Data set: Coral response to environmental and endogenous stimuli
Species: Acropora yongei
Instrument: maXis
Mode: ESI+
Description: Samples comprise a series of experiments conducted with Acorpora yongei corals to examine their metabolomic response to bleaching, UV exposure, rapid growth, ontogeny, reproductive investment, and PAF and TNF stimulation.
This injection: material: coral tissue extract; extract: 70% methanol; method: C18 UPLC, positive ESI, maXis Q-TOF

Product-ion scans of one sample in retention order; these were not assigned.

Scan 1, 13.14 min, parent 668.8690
106.9544 0.171
158.9670 0.189
200.9523 0.300
226.9497 1.000
258.9119 0.171
326.8978 0.163
362.9274 0.431
378.9241 0.277
394.9026 0.220
430.9063 0.877
431.9384 0.211
465.2197 0.174
468.8096 0.169
472.9109 0.160
566.8824 0.246
572.8541 0.174
577.8616 0.200
634.8780 0.243

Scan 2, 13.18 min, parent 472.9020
158.9699 0.175
174.9513 0.265
194.9432 0.239
200.9518 1.000
204.9549 0.269
220.9452 0.209
226.9521 0.303
253.1956 0.201
254.8958 0.171
293.2109 0.231
299.1807 0.192
304.9048 0.231
322.1273 0.214
349.1978 0.239
404.8831 0.175
414.1862 0.167
434.2449 0.235
470.2452 0.218

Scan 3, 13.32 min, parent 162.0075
91.0506 0.161
102.9322 0.137
105.9545 0.167
116.0499 0.173
120.0792 0.161
131.0588 0.173
133.0874 0.167
133.9659 0.137
134.0960 0.343
135.1043 1.000
136.1097 0.170
139.0040 0.152
145.0742 0.302
146.0845 0.275
147.1033 0.164
148.1115 0.146
149.1198 0.182
159.0880 0.146

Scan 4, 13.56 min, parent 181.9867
84.9615 0.156
97.9681 0.130
101.9500 1.000
108.9644 0.130
113.9668 0.153
116.9305 0.179
116.9736 0.329
122.0886 0.189
133.9752 0.286
138.9125 0.056
140.9559 0.143
152.9509 0.159
158.9651 0.199
174.9815 0.150
176.9827 0.116
177.9796 0.196
178.9766 0.096
179.0618 0.166
